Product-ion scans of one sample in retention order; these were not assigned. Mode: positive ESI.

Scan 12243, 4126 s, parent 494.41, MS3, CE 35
180.9320 3.6,
184.1062 5.2,
262.9658 2.0,
281.3933 5.7,
311.3139 100.0,
417.3487 12.5,
438.9171 4.9,
476.3385 8.1

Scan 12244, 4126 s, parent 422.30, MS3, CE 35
162.9469 6.2,
180.9789 3.2,
183.2864 3.6,
184.0479 2.3,
227.2868 6.7,
324.3386 5.6,
363.1599 100.0

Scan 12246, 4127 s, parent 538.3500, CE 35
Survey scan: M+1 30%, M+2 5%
184.0209 13.8,
520.4989 100.0

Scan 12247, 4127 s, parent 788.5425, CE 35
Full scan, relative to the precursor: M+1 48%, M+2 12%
603.4926 100.0

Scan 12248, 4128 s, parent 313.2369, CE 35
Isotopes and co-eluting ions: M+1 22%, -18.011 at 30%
277.2289 8.5,
295.1937 100.0,
296.2553 7.5

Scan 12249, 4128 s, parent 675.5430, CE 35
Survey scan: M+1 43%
442.3043 23.3,
584.9000 39.9,
651.3827 19.1,
657.2856 100.0

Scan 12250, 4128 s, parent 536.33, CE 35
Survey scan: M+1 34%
184.0341 4.2,
500.4105 2.4,
517.8654 21.7,
518.4916 100.0

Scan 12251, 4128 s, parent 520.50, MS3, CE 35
176.5768 6.9,
183.8007 9.7,
198.8099 2.9,
219.3695 4.7,
240.4030 3.9,
245.5117 4.1,
283.3918 2.9,
307.4654 2.3,
337.3976 100.0,
443.2424 40.6,
502.4836 34.0

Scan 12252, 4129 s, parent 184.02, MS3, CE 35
60.2046 18.7,
85.9548 100.0,
124.9753 80.0,
166.1550 15.7

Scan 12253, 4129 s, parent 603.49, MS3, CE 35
247.3150 13.3,
263.3771 22.9,
265.3602 100.0,
319.6032 32.4,
321.2917 14.9,
323.3265 24.6,
324.9183 77.1,
437.3484 30.2

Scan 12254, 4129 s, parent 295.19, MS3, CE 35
156.9853 2.6,
161.0853 6.2,
168.9572 3.6,
175.2539 2.2,
179.1567 3.8,
231.2911 3.2,
241.2124 4.9,
259.2769 7.4,
277.2233 100.0

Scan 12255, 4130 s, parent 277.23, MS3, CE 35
146.9296 25.0,
157.0836 8.2,
159.2785 32.2,
160.9945 27.1,
166.6772 11.0,
177.2381 25.3,
193.5995 12.6,
231.1763 21.6,
249.3125 44.7,
259.0349 100.0

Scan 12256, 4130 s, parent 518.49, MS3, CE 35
184.1331 12.3,
217.3683 3.0,
459.4148 3.3,
500.4702 100.0

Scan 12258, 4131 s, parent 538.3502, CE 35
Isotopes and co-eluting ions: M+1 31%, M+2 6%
184.0482 17.6,
520.4185 100.0

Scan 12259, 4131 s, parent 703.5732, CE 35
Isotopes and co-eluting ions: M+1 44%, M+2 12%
421.6844 11.9,
590.9193 5.9,
627.4682 8.8,
643.1597 7.2,
645.7104 7.5,
672.3499 3.9,
685.5732 91.1,
686.4680 100.0

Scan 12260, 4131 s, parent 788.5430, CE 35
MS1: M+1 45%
503.1517 2.9,
603.5859 100.0

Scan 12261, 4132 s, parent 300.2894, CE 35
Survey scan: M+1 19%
265.3116 2.4,
282.2709 100.0

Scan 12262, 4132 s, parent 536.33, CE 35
363.3039 2.1,
369.3215 5.4,
518.3795 100.0,
528.4448 2.1

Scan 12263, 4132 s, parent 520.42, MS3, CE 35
184.1751 2.1,
263.2704 9.8,
307.4875 2.2,
319.3090 2.8,
337.3087 100.0,
406.4350 4.3,
443.3884 47.7,
502.5273 9.0

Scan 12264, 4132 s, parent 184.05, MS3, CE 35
60.0543 17.4,
86.0216 100.0,
124.9351 61.8,
166.1424 24.0

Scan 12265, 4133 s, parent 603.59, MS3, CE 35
165.6945 40.3,
174.9167 88.2,
187.2679 34.4,
196.3690 33.6,
203.2914 14.1,
221.2317 93.8,
255.0740 46.1,
263.4141 12.5,
265.1903 51.1,
267.3259 79.1,
321.9664 17.5,
323.3394 59.7,
389.3807 27.5,
511.4874 96.9,
529.6690 100.0,
569.0471 16.0

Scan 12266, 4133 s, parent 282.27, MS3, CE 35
81.0010 3.9,
93.0352 2.3,
94.9245 5.2,
106.9337 4.1,
109.0540 2.1,
110.9396 2.0,
114.0371 3.8,
120.9738 11.5,
123.0988 2.4,
125.0237 2.3,
135.0148 17.4,
136.9600 2.2,
149.1336 5.5,
165.1015 2.1,
247.2487 12.3,
252.2573 16.3,
264.3373 100.0,
265.3902 9.8

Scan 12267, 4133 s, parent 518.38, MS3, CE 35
184.0646 17.9,
500.4576 100.0

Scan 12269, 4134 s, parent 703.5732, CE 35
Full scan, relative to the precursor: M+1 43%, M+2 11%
590.0700 5.9,
591.7496 3.9,
627.5457 4.9,
638.1432 10.5,
666.0854 4.0,
685.5273 100.0,
686.3944 28.1,
687.0257 6.9

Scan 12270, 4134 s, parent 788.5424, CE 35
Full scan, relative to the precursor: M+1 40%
341.1088 3.8,
345.2767 2.1,
603.6355 100.0,
628.2531 3.1,
682.3935 2.6

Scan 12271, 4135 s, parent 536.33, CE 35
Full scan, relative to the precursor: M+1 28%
500.1750 2.6,
517.8114 11.2,
518.4570 100.0

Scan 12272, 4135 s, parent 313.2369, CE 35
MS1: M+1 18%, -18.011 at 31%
277.1933 7.0,
295.2033 100.0,
296.3152 8.2

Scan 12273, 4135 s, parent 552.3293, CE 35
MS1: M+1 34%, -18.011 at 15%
183.9530 13.0,
391.3191 2.7,
394.3389 15.9,
412.2897 5.5,
424.1232 2.9,
498.3039 3.7,
516.3549 42.0,
518.3782 68.7,
533.7132 17.2,
534.4591 100.0,
535.3042 2.6

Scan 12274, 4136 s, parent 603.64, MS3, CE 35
178.7784 6.7,
179.3788 7.3,
221.5040 10.1,
233.1932 21.7,
245.2235 12.9,
249.3105 17.6,
259.6730 34.0,
263.1997 37.1,
265.3197 100.0,
301.0699 24.3,
317.6448 8.5,
319.3466 54.4,
337.3865 9.3,
341.3449 52.6,
347.1176 6.7,
358.8172 7.9,
419.6443 6.5,
511.1098 13.5,
529.3878 10.8,
547.8182 7.2

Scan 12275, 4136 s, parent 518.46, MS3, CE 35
183.9522 14.9,
444.4230 2.9,
500.3545 100.0,
501.0065 3.2

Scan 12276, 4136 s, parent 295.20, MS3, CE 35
151.2836 3.5,
152.9533 3.1,
162.9477 2.9,
168.9853 15.8,
177.2161 4.0,
179.1688 4.2,
207.0261 2.0,
231.1087 2.9,
241.4327 4.0,
249.1927 2.0,
259.2750 9.6,
277.2139 100.0

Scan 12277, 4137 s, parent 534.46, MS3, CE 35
184.0822 54.2,
211.1777 4.5,
277.2830 7.2,
281.1141 9.3,
294.2997 2.2,
308.5928 2.4,
335.1663 6.5,
365.1595 9.7,
380.3785 8.8,
394.3426 100.0,
405.9924 3.8,
434.2127 2.6,
474.4579 2.1,
506.4528 6.5,
516.4447 92.2,
517.3914 8.0

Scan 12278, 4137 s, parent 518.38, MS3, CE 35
184.0511 17.1,
258.2277 2.4,
500.3376 100.0

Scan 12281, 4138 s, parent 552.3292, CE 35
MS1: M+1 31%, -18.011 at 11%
183.9563 8.8,
394.3455 17.1,
434.2177 3.7,
498.3881 5.8,
516.3818 39.6,
518.3073 80.3,
534.3534 100.0

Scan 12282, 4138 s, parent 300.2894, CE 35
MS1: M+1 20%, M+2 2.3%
248.3097 2.6,
266.3114 2.0,
282.2792 10.7,
283.2701 100.0

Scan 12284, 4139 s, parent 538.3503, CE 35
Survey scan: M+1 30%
184.0461 27.1,
184.9299 3.9,
520.4444 100.0,
521.4758 69.8

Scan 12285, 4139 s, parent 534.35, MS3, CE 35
184.0656 22.8,
211.4184 5.0,
281.0140 2.3,
335.2503 7.6,
344.4167 6.0,
380.2926 7.5,
394.2229 100.0,
404.9940 2.7,
406.3176 13.2,
463.3200 2.8,
474.4169 2.8,
475.6115 4.7,
516.3333 80.5,
516.9450 3.4

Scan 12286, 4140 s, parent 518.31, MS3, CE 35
184.0663 14.6,
500.4695 100.0

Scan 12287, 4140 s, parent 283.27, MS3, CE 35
82.0008 2.0,
95.0565 2.4,
107.0768 4.2,
108.0162 2.3,
109.8603 5.7,
121.0256 5.8,
122.0043 9.6,
135.0777 6.9,
136.0864 7.3,
149.9023 2.6,
248.2430 10.4,
253.2888 9.4,
265.2323 100.0,
266.3234 17.0

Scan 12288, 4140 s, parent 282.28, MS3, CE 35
94.9658 9.4,
100.0236 9.8,
107.0029 11.1,
114.0566 3.8,
124.0871 4.8,
135.1523 20.1,
149.2445 3.7,
150.7530 2.7,
165.3476 7.1,
170.3773 2.6,
233.3732 2.2,
235.3729 4.1,
236.9927 3.4,
246.2175 3.2,
247.4452 20.0,
252.2018 11.9,
253.3378 3.1,
264.1859 100.0,
265.4354 35.7

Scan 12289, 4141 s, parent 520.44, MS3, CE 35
184.0468 10.1,
189.1492 11.3,
198.8193 13.6,
245.2938 32.2,
264.4910 7.0,
320.3986 17.0,
337.3145 100.0,
338.4557 77.4,
406.5948 13.6,
443.3209 35.7,
502.2887 59.4

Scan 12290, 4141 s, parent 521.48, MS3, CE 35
175.7323 20.8,
193.2965 18.9,
220.3145 16.9,
239.3977 18.1,
264.3690 11.9,
338.2807 100.0,
444.5588 9.8,
503.5366 85.3

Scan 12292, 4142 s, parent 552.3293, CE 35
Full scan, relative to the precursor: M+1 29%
184.0308 6.2,
394.2395 19.2,
412.3574 2.1,
498.3427 3.9,
500.4515 2.0,
516.4429 34.2,
518.3309 68.0,
534.3205 100.0,
535.2308 2.2

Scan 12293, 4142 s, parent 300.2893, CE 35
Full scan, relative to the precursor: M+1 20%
108.9956 3.2,
135.0553 2.5,
136.0924 2.7,
282.3369 100.0

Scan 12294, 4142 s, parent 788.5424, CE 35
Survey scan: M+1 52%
603.9515 25.8,
604.5794 100.0,
770.8726 2.4,
775.1745 6.0

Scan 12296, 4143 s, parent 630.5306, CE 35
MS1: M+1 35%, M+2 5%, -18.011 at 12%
300.3061 100.0,
309.0088 3.1,
451.3895 4.4,
453.2536 6.1,
529.9803 2.9,
594.3074 2.2,
611.2881 3.9,
612.2391 3.7,
613.2049 2.3

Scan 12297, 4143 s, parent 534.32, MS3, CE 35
184.1493 58.9,
222.1295 2.1,
306.2875 2.4,
323.1194 2.9,
380.3429 9.9,
394.3793 100.0,
406.0376 4.0,
488.5828 5.5,
489.6021 6.0,
516.3923 96.4

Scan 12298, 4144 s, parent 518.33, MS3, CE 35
183.8649 16.7,
500.4305 100.0

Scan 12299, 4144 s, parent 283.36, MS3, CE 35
94.9567 2.1,
97.0598 3.1,
106.9722 4.6,
109.0364 3.0,
114.1139 2.4,
120.8652 7.7,
122.0665 8.4,
124.1272 2.6,
135.0251 9.6,
135.9894 8.2,
149.1370 3.2,
150.0594 8.7,
162.9738 2.2,
166.1727 3.0,
185.2621 2.4,
248.2987 10.1,
253.2392 10.5,
265.3705 100.0,
266.2842 5.9

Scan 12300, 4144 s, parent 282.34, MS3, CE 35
93.0419 24.5,
96.3662 16.5,
99.8498 10.5,
110.1151 11.7,
135.1340 17.1,
149.3133 17.9,
157.0275 13.4,
175.8704 36.3,
184.1593 21.6,
185.4188 8.3,
248.3852 13.7,
252.2620 65.4,
253.0941 23.3,
254.3148 11.7,
264.3386 100.0,
265.1229 90.0,
265.7299 11.0

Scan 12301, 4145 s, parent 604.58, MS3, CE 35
200.6580 19.6,
236.3251 12.9,
263.2995 67.5,
264.4202 29.1,
265.2113 29.1,
266.2921 70.1,
266.9730 33.1,
267.6620 37.1,
290.2025 14.8,
332.1631 21.6,
438.4581 36.6,
512.6569 27.0,
530.5473 100.0,
586.9741 31.7

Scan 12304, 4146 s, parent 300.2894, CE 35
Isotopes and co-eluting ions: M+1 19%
265.3321 3.1,
266.2648 2.4,
282.2822 19.3,
283.3091 100.0

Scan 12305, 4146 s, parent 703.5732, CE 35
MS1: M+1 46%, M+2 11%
283.3053 5.8,
300.0576 54.5,
346.7370 4.9,
528.0613 7.7,
548.2716 7.9,
601.9048 38.5,
607.0895 11.7,
613.9728 11.7,
669.7507 8.7,
674.9381 8.7,
686.5493 100.0,
687.5728 52.7

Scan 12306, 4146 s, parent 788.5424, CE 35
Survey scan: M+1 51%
435.3843 2.2,
497.4708 2.1,
524.2735 2.3,
603.4949 37.5,
604.5015 100.0,
691.6910 3.0,
766.4422 4.4

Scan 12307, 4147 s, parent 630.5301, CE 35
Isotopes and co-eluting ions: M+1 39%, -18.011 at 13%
300.2986 100.0,
333.1548 2.9,
340.3036 2.4,
495.3826 2.3,
531.2773 2.1,
552.8709 2.1,
581.4197 3.7,
612.2913 8.6,
613.4760 8.5

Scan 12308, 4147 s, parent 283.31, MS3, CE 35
91.7664 2.6,
92.9915 3.6,
94.9376 3.4,
96.9937 8.2,
111.9526 3.1,
121.0838 2.3,
122.0563 10.5,
135.3128 2.3,
166.9302 4.7,
248.4087 8.3,
252.3883 4.0,
253.3821 13.9,
254.3328 2.4,
265.2578 100.0,
266.3524 4.4

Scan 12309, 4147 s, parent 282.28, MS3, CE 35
94.0916 2.5,
109.1955 4.8,
113.8387 10.5,
121.0838 4.4,
165.2238 8.3,
226.3523 2.8,
252.3979 9.5,
264.3654 100.0,
265.4262 6.4

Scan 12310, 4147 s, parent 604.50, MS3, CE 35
213.3015 11.3,
247.3737 29.2,
249.2395 20.3,
263.4725 20.6,
265.1869 79.0,
319.5476 74.2,
320.6960 100.0,
321.4788 51.9,
339.7245 26.8

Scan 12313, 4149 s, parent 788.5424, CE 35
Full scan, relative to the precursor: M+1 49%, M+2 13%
603.6697 33.9,
604.6631 100.0,
691.9114 3.9,
742.4343 2.7,
770.5120 3.4

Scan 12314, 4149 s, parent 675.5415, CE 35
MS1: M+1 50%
301.3036 12.4,
303.1868 2.3,
329.0966 2.7,
337.2509 2.5,
353.2355 8.5,
354.3678 3.9,
365.3441 4.6,
513.6543 2.9,
539.2250 12.1,
556.1910 12.7,
556.7997 9.8,
631.4271 7.9,
647.3000 6.2,
657.4793 100.0,
658.2180 7.1,
666.8203 13.1

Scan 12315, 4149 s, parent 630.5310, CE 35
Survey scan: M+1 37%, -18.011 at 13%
282.2765 6.8,
300.3113 100.0,
458.2001 3.3,
570.6270 3.0,
584.6918 2.1

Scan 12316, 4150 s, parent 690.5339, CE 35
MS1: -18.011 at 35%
282.3135 9.1,
283.2831 3.9,
299.2227 2.5,
300.2343 100.0,
355.9234 2.7,
521.2659 2.9,
601.3348 5.9,
644.4067 3.3,
672.6459 5.7

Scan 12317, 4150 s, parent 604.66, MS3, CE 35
193.2063 100.0,
219.2889 21.7,
263.3106 43.9,
265.2731 20.1,
267.2926 52.0,
318.8835 58.4,
319.5999 36.1,
322.2903 20.1,
416.4143 60.8,
512.5624 36.1,
530.6563 29.7

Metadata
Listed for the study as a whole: food metagenome, blank sample
Instrument: LTQ-FT (Thermo Fisher Scientific)
This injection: food: Bread; organism: food metagenome
Data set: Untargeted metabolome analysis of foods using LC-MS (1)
